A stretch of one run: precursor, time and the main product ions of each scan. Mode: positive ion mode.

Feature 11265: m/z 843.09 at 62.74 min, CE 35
* 624.0635 = 23
* 722.6921 = 14
* 754.3013 = 100
* 824.7778 = 68
* 826.0142 = 15

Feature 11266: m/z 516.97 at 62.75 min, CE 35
* 169.1365 = 35
* 195.1505 = 55
* 297.3315 = 80
* 341.2788 = 56
* 389.4724 = 76
* 434.7365 = 37
* 443.2696 = 95
* 455.7625 = 52
* 458.9502 = 38
* 466.9479 = 100
* 470.9458 = 26
* 485.3527 = 59
* 498.8897 = 62

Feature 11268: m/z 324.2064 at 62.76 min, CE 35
* 268.2203 = 100

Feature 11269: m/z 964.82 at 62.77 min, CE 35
* 460.0759 = 11
* 567.7377 = 44
* 613.4810 = 13
* 639.5212 = 20
* 742.2842 = 14
* 751.5285 = 85
* 821.3187 = 18
* 830.0524 = 21
* 863.5150 = 19
* 882.6455 = 25
* 888.0029 = 91
* 888.6396 = 12
* 921.7247 = 71
* 928.1077 = 17
* 935.0494 = 100
* 953.2666 = 43
* 956.7329 = 34

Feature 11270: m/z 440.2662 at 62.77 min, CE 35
* 159.1454 = 37
* 204.8478 = 25
* 227.0281 = 63
* 291.7300 = 27
* 387.1085 = 88
* 390.9384 = 100
* 405.1346 = 20
* 422.0955 = 65
* 428.2304 = 68

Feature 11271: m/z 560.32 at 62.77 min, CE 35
* 297.0754 = 70
* 415.4539 = 35
* 462.2053 = 64
* 480.4135 = 29
* 500.5706 = 57
* 502.2872 = 100
* 542.5598 = 82

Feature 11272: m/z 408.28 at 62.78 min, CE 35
* 117.0203 = 9
* 138.8940 = 16
* 156.9105 = 7
* 179.0161 = 17
* 182.8286 = 23
* 185.1537 = 22
* 194.8475 = 5
* 197.0189 = 4
* 227.0789 = 48
* 246.9945 = 12
* 251.2831 = 9
* 261.2622 = 11
* 278.3131 = 6
* 298.8164 = 11
* 306.0273 = 16
* 326.3832 = 16
* 337.2024 = 22
* 341.3107 = 6
* 342.7545 = 8
* 349.0800 = 12
* 359.1986 = 12
* 362.2128 = 16
* 363.4226 = 19
* 373.2106 = 25
* 390.1318 = 100

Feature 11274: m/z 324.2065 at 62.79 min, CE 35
* 268.1265 = 100

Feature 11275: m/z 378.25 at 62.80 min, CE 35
* 111.0198 = 13
* 123.0868 = 10
* 136.1098 = 17
* 136.9906 = 9
* 138.8534 = 12
* 144.9764 = 24
* 151.1982 = 15
* 155.0070 = 13
* 162.9127 = 10
* 164.8253 = 46
* 167.1148 = 8
* 183.0377 = 8
* 199.1285 = 35
* 201.1902 = 7
* 230.9427 = 13
* 234.1207 = 25
* 237.1356 = 19
* 249.2529 = 26
* 251.2397 = 7
* 288.8268 = 29
* 309.3682 = 8
* 329.3669 = 11
* 343.1841 = 52
* 347.2624 = 69
* 360.2191 = 100
* 361.1040 = 92
* 362.7328 = 10
* 369.1253 = 35

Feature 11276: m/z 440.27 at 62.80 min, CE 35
* 132.8801 = 54
* 160.9347 = 33
* 171.1401 = 21
* 241.2224 = 10
* 243.8938 = 30
* 244.8540 = 20
* 260.8361 = 20
* 269.1894 = 25
* 277.2250 = 64
* 295.0819 = 7
* 301.2320 = 14
* 313.2505 = 22
* 324.3461 = 66
* 328.1667 = 68
* 341.2188 = 9
* 363.1834 = 9
* 366.2211 = 33
* 372.2998 = 13
* 372.9097 = 18
* 380.2021 = 75
* 381.2591 = 32
* 387.1007 = 74
* 394.0963 = 55
* 397.0327 = 30
* 405.0575 = 10
* 421.3611 = 42
* 422.2557 = 100
* 423.1032 = 62

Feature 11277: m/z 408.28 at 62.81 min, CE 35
* 200.1721 = 9
* 221.2012 = 8
* 231.2285 = 9
* 235.1254 = 12
* 251.0670 = 6
* 255.2744 = 23
* 257.2765 = 14
* 259.0943 = 17
* 267.1787 = 8
* 285.2513 = 28
* 305.1396 = 7
* 322.3544 = 12
* 325.1168 = 18
* 329.0905 = 16
* 338.2979 = 18
* 344.6505 = 19
* 349.1454 = 8
* 355.0884 = 26
* 359.1883 = 16
* 362.1947 = 10
* 363.0289 = 6
* 369.9554 = 11
* 371.9477 = 14
* 372.8969 = 23
* 377.1981 = 42
* 378.2017 = 8
* 390.2495 = 76
* 391.2179 = 100

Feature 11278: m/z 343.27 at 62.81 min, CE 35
* 253.1782 = 3
* 297.1177 = 4
* 307.2446 = 4
* 325.2265 = 100
* 326.3043 = 5

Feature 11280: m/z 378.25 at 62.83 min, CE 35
* 122.9147 = 9
* 125.0425 = 11
* 129.1262 = 18
* 135.0604 = 11
* 139.0146 = 13
* 142.9389 = 7
* 165.0856 = 12
* 183.2220 = 10
* 203.0713 = 7
* 207.2034 = 12
* 217.0202 = 19
* 221.2159 = 28
* 222.9180 = 8
* 231.2612 = 11
* 284.8383 = 9
* 288.1564 = 12
* 289.0244 = 24
* 311.2407 = 18
* 312.3893 = 7
* 315.1068 = 20
* 324.9965 = 8
* 329.1583 = 50
* 332.0093 = 11
* 342.9943 = 83
* 347.1012 = 11
* 350.0197 = 7
* 360.1563 = 100
* 361.0479 = 75

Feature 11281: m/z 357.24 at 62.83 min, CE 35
* 321.2602 = 5
* 339.2018 = 100

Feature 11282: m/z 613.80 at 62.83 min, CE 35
* 276.9099 = 13
* 353.2252 = 16
* 363.2351 = 19
* 369.4243 = 30
* 415.2363 = 20
* 433.2341 = 42
* 449.3116 = 46
* 483.2636 = 38
* 509.5693 = 29
* 523.2151 = 77
* 547.7156 = 16
* 554.7551 = 21
* 555.4093 = 49
* 565.9376 = 34
* 567.8687 = 56
* 569.3364 = 16
* 583.2083 = 18
* 586.9203 = 27
* 595.4343 = 100
* 596.1959 = 56

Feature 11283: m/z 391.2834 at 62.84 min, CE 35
* 122.9478 = 9
* 137.0384 = 10
* 139.0605 = 13
* 145.1131 = 14
* 149.0316 = 58
* 149.8969 = 42
* 160.8687 = 10
* 166.9921 = 35
* 169.0396 = 13
* 173.1356 = 14
* 175.0574 = 7
* 210.8264 = 8
* 212.0251 = 9
* 233.1550 = 16
* 238.9925 = 10
* 254.8813 = 12
* 260.3123 = 21
* 279.0731 = 11
* 280.0132 = 90
* 292.2101 = 17
* 296.9761 = 9
* 311.1095 = 12
* 329.2131 = 17
* 343.1791 = 31
* 346.1239 = 15
* 347.1817 = 9
* 374.1810 = 100
* 375.1100 = 59

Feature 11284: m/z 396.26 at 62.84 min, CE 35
* 105.9642 = 3
* 145.1365 = 3
* 157.1357 = 7
* 191.0468 = 3
* 259.7718 = 4
* 305.8413 = 5
* 334.0718 = 3
* 335.7779 = 11
* 350.6751 = 6
* 372.9590 = 3
* 378.1718 = 100
* 379.1886 = 23
* 383.9213 = 9
* 387.3468 = 5

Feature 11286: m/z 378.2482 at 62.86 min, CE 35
* 122.9965 = 14
* 144.0682 = 9
* 156.8648 = 13
* 162.8598 = 9
* 169.0945 = 15
* 171.1906 = 19
* 179.0260 = 9
* 183.0573 = 15
* 185.1243 = 17
* 195.1713 = 21
* 211.2415 = 10
* 212.0583 = 9
* 219.2324 = 13
* 221.0117 = 12
* 239.2636 = 12
* 275.6957 = 14
* 289.2300 = 13
* 291.1638 = 14
* 294.7225 = 10
* 311.2327 = 9
* 315.2692 = 10
* 329.0498 = 16
* 337.2452 = 12
* 342.7640 = 62
* 347.1197 = 11
* 359.1519 = 16
* 360.0301 = 100
* 361.0795 = 59

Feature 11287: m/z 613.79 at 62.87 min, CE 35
* 321.1049 = 61
* 367.9930 = 19
* 380.6701 = 30
* 411.4948 = 29
* 429.3533 = 26
* 433.2645 = 43
* 434.3339 = 28
* 447.0888 = 49
* 452.0148 = 45
* 461.1695 = 35
* 469.2990 = 25
* 475.1193 = 40
* 478.1926 = 100
* 488.4742 = 37
* 494.0335 = 17
* 501.9802 = 52
* 504.5003 = 27
* 521.3220 = 26
* 523.2357 = 28
* 553.5623 = 54
* 554.5858 = 78
* 570.5726 = 30
* 577.1436 = 71
* 578.0500 = 23
* 582.1290 = 50
* 595.4263 = 70
* 596.1872 = 37
* 604.9681 = 44

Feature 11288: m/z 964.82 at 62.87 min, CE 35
* 300.2141 = 95
* 318.4572 = 27
* 920.0679 = 100

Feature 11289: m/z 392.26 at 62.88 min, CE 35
* 147.0094 = 31
* 148.9834 = 60
* 150.1098 = 34
* 157.2033 = 25
* 163.0576 = 16
* 166.9827 = 70
* 171.1440 = 17
* 189.0098 = 60
* 208.9764 = 48
* 219.1225 = 29
* 238.2879 = 35
* 244.1411 = 32
* 260.8763 = 38
* 278.9459 = 30
* 279.8804 = 100
* 283.1365 = 39
* 297.3091 = 24
* 302.1803 = 21
* 305.9374 = 30
* 308.8818 = 17
* 320.3666 = 16
* 340.9212 = 56
* 343.3735 = 96
* 351.1117 = 25
* 356.3108 = 40
* 374.3659 = 97
* 379.8630 = 68
* 383.0465 = 33

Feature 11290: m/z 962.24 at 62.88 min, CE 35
* 711.4171 = 80
* 795.8235 = 85
* 854.9834 = 19
* 903.6740 = 57
* 940.9439 = 60
* 944.8594 = 100

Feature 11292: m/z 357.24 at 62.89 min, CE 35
* 245.1840 = 4
* 321.2072 = 10
* 339.3134 = 100

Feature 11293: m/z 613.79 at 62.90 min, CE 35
* 235.1512 = 80
* 237.0339 = 29
* 376.9432 = 21
* 389.3188 = 22
* 395.9236 = 11
* 409.3445 = 76
* 416.5009 = 34
* 432.7263 = 46
* 454.9820 = 21
* 463.0703 = 32
* 486.8148 = 49
* 509.5667 = 28
* 517.0439 = 21
* 541.2256 = 33
* 555.2054 = 31
* 568.6568 = 26
* 596.5626 = 75
* 604.3611 = 100

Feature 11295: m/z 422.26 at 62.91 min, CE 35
* 161.1886 = 23
* 166.9533 = 21
* 179.0191 = 18
* 225.2430 = 10
* 256.0571 = 10
* 285.2470 = 30
* 293.2394 = 8
* 297.0603 = 23
* 323.0163 = 9
* 325.1511 = 15
* 337.3485 = 68
* 355.4118 = 13
* 369.2953 = 30
* 373.4067 = 53
* 377.1345 = 33
* 385.8824 = 14
* 387.2094 = 30
* 390.4626 = 12
* 404.3585 = 21
* 405.2014 = 100

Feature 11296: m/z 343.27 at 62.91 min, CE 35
* 307.3239 = 4
* 325.3243 = 100

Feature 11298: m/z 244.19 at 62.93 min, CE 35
* 226.1494 = 100

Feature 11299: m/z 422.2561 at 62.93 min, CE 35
* 122.0140 = 18
* 130.8918 = 26
* 133.1657 = 33
* 169.0750 = 15
* 180.9761 = 21
* 182.9778 = 54
* 185.1926 = 26
* 212.7718 = 12
* 217.1752 = 39
* 225.0206 = 17
* 245.2899 = 24
* 261.0785 = 54
* 265.2537 = 35
* 271.7134 = 12
* 275.2443 = 16
* 280.2332 = 31
* 297.2193 = 30
* 303.8876 = 25
* 311.3405 = 20
* 347.9214 = 18
* 351.2067 = 26
* 355.4071 = 100
* 358.8960 = 27
* 369.0450 = 41
* 373.2482 = 11
* 391.1717 = 13
* 404.1132 = 46
* 404.7591 = 16

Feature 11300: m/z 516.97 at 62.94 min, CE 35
* 177.2247 = 20
* 187.1379 = 15
* 233.0782 = 18
* 271.0422 = 50
* 290.7555 = 75
* 304.3336 = 12
* 325.2429 = 36
* 402.8118 = 18
* 405.3724 = 29
* 414.1548 = 21
* 419.1549 = 31
* 426.0421 = 43
* 427.2802 = 16
* 440.0775 = 25
* 448.9795 = 23
* 463.4697 = 47
* 480.4421 = 30
* 481.0692 = 33
* 498.4260 = 100
* 499.1187 = 12
* 500.1429 = 39

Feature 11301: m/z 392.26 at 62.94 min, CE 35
* 119.0247 = 19
* 140.9879 = 22
* 148.9773 = 55
* 149.9923 = 13
* 154.9334 = 8
* 166.9650 = 75
* 168.0437 = 8
* 169.0734 = 18
* 192.9829 = 11
* 195.1274 = 24
* 215.0933 = 25
* 224.2327 = 24
* 224.9773 = 11
* 257.0443 = 34
* 260.7443 = 32
* 279.1133 = 29
* 279.8377 = 12
* 286.2050 = 15
* 303.1525 = 15
* 311.3642 = 7
* 317.1097 = 15
* 329.2214 = 11
* 335.3206 = 10
* 343.1130 = 49
* 347.9221 = 9
* 357.0168 = 37
* 360.7108 = 8
* 377.7505 = 100

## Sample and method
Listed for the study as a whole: food metagenome, blank sample
Acquired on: LTQ-FT (Thermo Fisher Scientific)
Run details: organism: food metagenome; food: Lactic acid bacteria beverages
Dataset: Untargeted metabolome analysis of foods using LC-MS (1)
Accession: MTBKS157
